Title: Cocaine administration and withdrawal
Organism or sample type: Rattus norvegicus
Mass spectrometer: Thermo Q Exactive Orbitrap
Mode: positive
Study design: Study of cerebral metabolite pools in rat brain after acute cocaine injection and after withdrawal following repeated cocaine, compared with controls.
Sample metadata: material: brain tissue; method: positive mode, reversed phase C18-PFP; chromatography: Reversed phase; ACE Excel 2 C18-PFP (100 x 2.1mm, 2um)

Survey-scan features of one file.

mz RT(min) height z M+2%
299.2 4.03 3.1e4 - -
722.6 4.03 2.8e4 - -
925.4 4.04 1.3e5 - -
812.2 4.04 8.7e4 - -
936.5 4.04 6.4e4 - -
952.5 4.04 4.8e4 - -
635.3 4.04 4.0e4 1 -
895.6 4.04 3.2e4 - -
374.3 4.04 2.8e4 - -
956.7 4.04 2.8e4 - -
938.0 4.04 2.6e4 - -
869.8 4.04 1.0e5 - -
813.6 4.04 5.8e4 - -
870.5 4.04 4.5e4 - -
570.3 4.04 4.2e4 - -
815.0 4.04 3.6e4 1 -
578.8 4.04 3.3e4 - -
969.4 4.04 3.2e4 - -
962.6 4.04 3.2e4 - -
957.7 4.04 3.0e4 1 -
964.3 4.04 2.9e4 - -
804.1 4.05 1.1e5 - -
970.0 4.05 7.2e4 1 -
391.0 4.05 7.2e4 1 -
568.8 4.05 7.1e4 1 -
971.8 4.05 4.2e4 - -
970.7 4.05 3.5e4 - -
428.4 4.05 3.3e4 - -
962.2 4.05 3.2e4 - -
783.7 4.05 2.9e4 - -
513.2 4.05 2.8e4 - -
813.0 4.06 9.1e4 - -
896.1 4.06 4.0e4 - -
942.1 4.06 2.9e4 - -
998.7 4.06 2.7e4 - -
969.0 4.07 2.7e4 - -
952.0 4.07 2.7e4 - -
935.0 4.07 7.2e4 - -
928.9 4.07 4.9e4 - -
939.9 4.07 4.5e4 - -
306.2 4.07 3.2e4 - -
948.7 4.07 2.8e4 - -
406.9 4.07 2.8e4 - -
591.0 4.08 5.9e4 - -
928.5 4.08 4.5e4 - -
582.3 4.08 4.0e4 - -
340.3 4.08 2.8e4 - -
160.2 4.09 4.2e4 - -
916.8 4.09 3.8e4 1 -
328.3 4.09 2.9e4 - -
673.7 4.10 3.5e4 - -
997.3 4.10 3.4e4 - -
363.1 4.10 3.4e4 - -
362.1 4.10 2.9e4 - -
95.5 4.10 7.0e4 - -
948.2 4.10 3.3e4 - -
241.1 4.10 3.2e4 - -
920.5 4.10 3.2e4 - -
290.2 4.10 2.8e4 - -
240.1 4.10 2.6e4 - -
991.2 4.11 8.9e4 - -
622.1 4.11 8.5e4 - -
983.1 4.11 7.9e4 1 -
612.7 4.11 4.5e4 - -
300.2 4.11 4.4e4 - -
993.6 4.11 3.5e4 1 -
414.6 4.11 2.8e4 - -
613.3 4.11 2.7e4 - -
999.6 4.11 2.7e4 - -
621.4 4.12 1.1e5 - -
129.2 4.12 7.7e4 - -
983.7 4.12 6.4e4 - -
778.5 4.12 3.2e4 - -
302.3 4.12 3.1e4 - -
422.1 4.12 2.7e4 - -
994.1 4.12 2.7e4 1 -
170.2 4.12 5.1e4 - -
156.1 4.12 3.7e4 - -
871.5 4.12 3.2e4 - -
194.2 4.13 7.0e4 - -
211.2 4.14 1.1e5 - -
889.7 4.14 3.7e4 - -
626.5 4.14 2.7e4 - -
360.3 4.14 2.6e4 - -
861.5 4.14 5.9e4 - -
634.8 4.14 4.1e4 - -
429.4 4.14 3.7e4 - -
417.9 4.14 3.2e4 - -
432.0 4.14 2.9e4 - -
423.7 4.14 2.6e4 - -
326.0 4.15 5.2e4 - -
228.1 4.15 3.8e4 - -
331.2 4.15 3.6e4 - -
974.8 4.15 3.0e4 - -
418.3 4.15 2.7e4 - -
144.3 4.16 3.1e4 - -
444.2 4.17 5.5e4 - -
445.4 4.17 4.1e4 1 -
665.5 4.17 8.9e4 1 -
451.2 4.17 5.0e4 - -
657.2 4.17 4.5e4 1 -
438.4 4.17 3.1e4 - -
870.7 4.17 2.9e4 - -
905.4 4.18 5.6e4 - -
346.2 4.18 4.8e4 - -
347.3 4.18 3.5e4 - -
444.9 4.18 2.9e4 - -
315.2 4.19 2.8e4 - -
316.2 4.19 2.7e4 - -
214.0 4.19 4.8e4 - -
298.2 4.19 3.0e4 - -
687.4 4.20 8.2e4 - -
458.7 4.20 6.5e4 - -
466.0 4.20 6.2e4 - -
453.1 4.20 3.4e4 1 -
968.7 4.20 2.9e4 - -
447.4 4.21 4.6e4 - -
224.2 4.21 5.0e4 - -
939.2 4.21 3.0e4 - -
467.8 4.22 6.3e4 - -
462.0 4.22 4.4e4 - -
969.3 4.22 3.6e4 1 -
709.5 4.23 9.2e4 1 -
473.5 4.23 6.7e4 - -
480.8 4.23 6.6e4 - -
474.4 4.23 4.8e4 1 26
467.3 4.23 4.1e4 - -
468.2 4.23 3.2e4 - -
268.8 4.23 2.7e4 - -
286.2 4.24 8.4e4 - -
287.2 4.24 4.6e4 - -
710.0 4.24 2.8e4 - -
319.2 4.24 2.9e4 - -
731.6 4.25 9.4e4 - -
488.1 4.25 7.3e4 - -
489.1 4.25 6.5e4 - -
495.5 4.25 6.2e4 - -
482.3 4.25 4.6e4 1 -
391.1 4.25 3.5e4 - -
303.2 4.25 3.2e4 - -
935.3 4.25 3.2e4 - -
294.3 4.26 4.9e4 - -
330.3 4.26 4.1e4 - -
476.6 4.26 3.7e4 - -
392.2 4.26 2.7e4 - -
949.9 4.26 3.0e4 - -
497.1 4.27 7.9e4 - -
503.1 4.27 6.0e4 - -
491.3 4.27 5.1e4 1 -
754.1 4.27 4.3e4 - -
502.2 4.27 3.7e4 - -
504.1 4.27 3.5e4 - -
510.1 4.28 5.2e4 1 -
507.9 4.28 4.5e4 - -
503.7 4.28 3.8e4 - -
905.9 4.28 3.0e4 1 -
939.5 4.28 3.0e4 - -
497.4 4.28 4.5e4 - -
390.2 4.28 2.9e4 - -
518.3 4.30 5.8e4 1 -
524.8 4.30 5.4e4 - -
775.6 4.30 4.9e4 - -
517.3 4.30 4.6e4 - -
511.6 4.30 4.5e4 - -
512.4 4.30 2.7e4 - -
977.6 4.31 1.1e5 1 -
966.5 4.31 4.8e4 1 -
979.3 4.31 3.6e4 - -
368.3 4.31 3.5e4 - -
971.8 4.31 7.4e4 1 -
526.3 4.31 5.2e4 - -
907.2 4.31 2.8e4 - -
240.1 4.31 2.7e4 - -
307.2 4.32 8.1e4 1 -
532.1 4.32 6.9e4 - -
797.7 4.32 6.0e4 1 -
539.8 4.32 5.8e4 - -
532.9 4.32 5.1e4 1 -
324.1 4.32 5.0e4 1 -
539.2 4.32 4.5e4 1 -
329.3 4.32 3.2e4 - -
178.0 4.33 7.6e4 - -
520.6 4.33 4.6e4 1 -
546.8 4.34 1.0e5 1 -
541.0 4.34 5.8e4 - -
554.2 4.34 5.7e4 - -
535.4 4.34 4.4e4 1 -
891.1 4.34 3.8e4 1 -
819.5 4.34 3.8e4 - -
95.6 4.35 7.8e4 - -
556.3 4.35 3.7e4 - -
561.5 4.36 8.2e4 - -
555.7 4.36 7.4e4 1 -
562.5 4.36 6.9e4 1 -
568.8 4.36 6.4e4 - -
550.1 4.36 5.0e4 - -
380.4 4.36 4.1e4 1 29
576.1 4.38 7.8e4 - -
583.5 4.38 6.5e4 - -
441.3 4.38 2.9e4 - -
570.3 4.38 6.7e4 1 22
577.1 4.38 4.8e4 1 -
564.5 4.38 3.8e4 1 -
585.1 4.39 6.2e4 - -
117.2 4.39 4.0e4 - -
144.3 4.39 3.4e4 - -
579.2 4.39 2.7e4 - -
590.8 4.40 7.6e4 1 -
451.8 4.40 7.4e4 - -
231.0 4.40 6.4e4 - -
592.2 4.40 5.1e4 1 -
984.5 4.40 4.2e4 - -
452.8 4.40 3.8e4 - -
598.0 4.40 3.5e4 1 -
448.0 4.40 3.4e4 - -
179.2 4.40 3.2e4 - -
436.3 4.40 2.8e4 - -
478.1 4.40 2.8e4 - -
242.0 4.40 8.5e4 - -
452.2 4.40 8.3e4 - -
584.6 4.40 4.0e4 - -
478.4 4.40 2.7e4 - -
596.2 4.41 5.1e4 - -
347.1 4.41 2.9e4 - -
463.0 4.42 1.1e5 - -
611.0 4.42 1.0e5 - -
205.0 4.42 8.3e4 - -
330.0 4.42 6.5e4 - -
605.7 4.42 6.4e4 - -
464.2 4.42 6.3e4 - -
606.6 4.42 5.0e4 - -
459.6 4.42 3.4e4 - -
613.0 4.42 3.3e4 - -
594.1 4.42 3.3e4 - -
607.3 4.43 3.0e4 1 -
332.1 4.43 2.7e4 - -
474.0 4.43 1.1e5 - -
620.1 4.43 5.0e4 1 -
614.5 4.43 5.0e4 - -
627.5 4.43 4.8e4 - -
469.7 4.43 3.8e4 - -
465.3 4.43 3.3e4 - -
475.8 4.43 3.0e4 - -
371.1 4.43 2.8e4 - -
480.6 4.45 4.7e4 - -
472.3 4.45 3.7e4 - -
629.0 4.45 3.5e4 - -
481.4 4.45 3.0e4 - -
635.6 4.45 2.9e4 - -
476.9 4.45 2.9e4 - -
468.2 4.45 2.7e4 - -
230.2 4.45 4.3e4 - -
476.3 4.45 3.8e4 - -
994.8 4.45 3.0e4 - -
467.8 4.45 2.9e4 - -
988.8 4.46 1.1e5 1 -
982.0 4.46 3.6e4 - -
483.2 4.46 3.6e4 - -
638.2 4.46 3.0e4 - -
491.6 4.47 5.5e4 - -
643.6 4.47 3.6e4 - -
492.5 4.47 3.2e4 1 -
506.6 4.47 3.1e4 - -
478.8 4.47 3.0e4 - -
637.8 4.47 2.7e4 - -
657.2 4.47 2.6e4 - -
669.9 4.48 1.1e5 - -
508.3 4.48 6.5e4 - -
502.5 4.48 4.9e4 - -
290.2 4.48 4.9e4 - -
503.5 4.48 4.0e4 - -
664.2 4.48 3.8e4 - -
494.1 4.48 3.6e4 - -
125.2 4.48 3.4e4 - -
489.8 4.48 3.2e4 - -
685.2 4.49 3.9e4 1 -
684.6 4.49 9.1e4 - -
513.6 4.49 6.9e4 1 -
509.3 4.49 6.3e4 - -
505.2 4.49 5.1e4 - -
678.9 4.49 4.1e4 1 -
500.8 4.49 3.9e4 - -
236.0 4.49 3.6e4 - -
257.1 4.49 3.2e4 - -
673.1 4.49 3.1e4 1 -
686.0 4.49 2.9e4 - -
465.4 4.50 5.2e4 - -
524.6 4.50 5.0e4 - -
525.6 4.50 3.3e4 - -
187.0 4.51 1.0e5 - -
699.3 4.51 9.9e4 - -
464.3 4.51 3.2e4 - -
532.5 4.51 2.8e4 - -
515.9 4.51 2.7e4 - -
247.1 4.51 1.2e5 1 -
284.0 4.51 5.4e4 - -
470.7 4.51 4.6e4 - -
701.1 4.51 4.1e4 - -
527.6 4.51 4.1e4 - -
466.4 4.51 3.7e4 - -
326.1 4.51 3.0e4 - -
467.4 4.51 3.0e4 - -
285.1 4.51 2.8e4 - -
708.4 4.51 2.8e4 - -
714.0 4.52 9.6e4 - -
255.2 4.52 6.6e4 - -
535.6 4.52 6.6e4 - -
449.0 4.52 6.5e4 - -
450.0 4.52 5.7e4 - -
536.6 4.52 5.4e4 - -
523.0 4.52 4.2e4 - -
526.8 4.52 4.0e4 - -
451.0 4.52 3.9e4 - -
384.4 4.52 3.1e4 - -
231.2 4.53 6.8e4 - -
541.4 4.53 6.0e4 - -
449.3 4.53 5.1e4 - -
527.1 4.53 4.3e4 - -
384.1 4.53 3.4e4 - -
543.4 4.53 3.0e4 1 -
546.7 4.53 7.8e4 - -
538.2 4.53 5.1e4 - -
433.2 4.53 5.0e4 - -
534.0 4.53 4.3e4 - -
134.2 4.53 3.7e4 - -
322.2 4.54 6.7e4 1 17
743.6 4.54 6.7e4 - -
547.7 4.54 5.3e4 - -
557.9 4.54 5.0e4 - -
434.2 4.54 2.6e4 - -
549.2 4.55 6.0e4 - -
553.5 4.55 5.4e4 1 -
557.5 4.55 4.2e4 - -
743.1 4.55 3.9e4 - -
544.9 4.55 3.1e4 - -
568.8 4.55 7.7e4 - -
560.2 4.55 5.5e4 - -
563.5 4.55 4.8e4 - -
331.0 4.56 1.0e5 - -
314.2 4.56 7.4e4 - -
332.0 4.56 7.2e4 1 24
555.9 4.56 6.1e4 - -
564.4 4.56 5.1e4 - -
268.3 4.56 4.7e4 - -
315.2 4.56 4.6e4 - -
330.1 4.56 4.5e4 - -
313.2 4.56 3.6e4 - -
575.7 4.56 3.1e4 - -
559.6 4.56 3.1e4 - -
462.1 4.56 3.1e4 - -
463.2 4.56 2.8e4 - -
758.8 4.56 2.8e4 - -
571.1 4.57 3.8e4 - -
470.9 4.57 3.5e4 - -
579.8 4.57 9.2e4 1 -
772.7 4.57 5.6e4 - -
239.1 4.57 5.5e4 - -
471.2 4.57 3.2e4 - -
472.0 4.57 3.1e4 - -
192.2 4.58 9.8e4 - -
261.2 4.58 4.7e4 - -
582.3 4.58 3.7e4 - -
480.4 4.58 2.7e4 - -
173.0 4.59 1.1e5 - -
479.8 4.59 6.1e4 - -
591.8 4.59 3.4e4 - -
588.9 4.59 3.3e4 1 -
592.9 4.59 3.0e4 - -
488.5 4.60 9.6e4 1 20
597.4 4.60 6.4e4 1 26
593.3 4.60 4.5e4 - -
581.9 4.60 2.9e4 - -
497.3 4.60 8.4e4 1 -
612.6 4.60 7.2e4 1 -
604.4 4.60 3.7e4 - -
599.8 4.60 2.9e4 - -
506.1 4.61 9.3e4 - -
507.2 4.61 6.9e4 - -
816.6 4.61 3.5e4 - -
499.2 4.61 3.4e4 - -
611.1 4.61 3.1e4 - -
144.3 4.61 2.7e4 - -
628.1 4.62 1.1e5 1 -
619.4 4.62 5.2e4 1 -
615.2 4.62 4.0e4 - -
495.8 4.62 3.1e4 - -
624.3 4.62 2.8e4 - -
492.3 4.62 2.8e4 - -
514.9 4.63 1.2e5 1 -
639.1 4.63 1.1e5 1 -
506.7 4.63 8.1e4 - -
634.9 4.63 5.6e4 - -
508.1 4.63 5.4e4 - -
626.3 4.63 5.0e4 - -
269.0 4.63 4.7e4 - -
630.5 4.63 4.2e4 - -
339.3 4.63 3.9e4 - -
501.1 4.63 3.3e4 - -
511.5 4.63 3.2e4 - -
259.3 4.63 2.8e4 - -
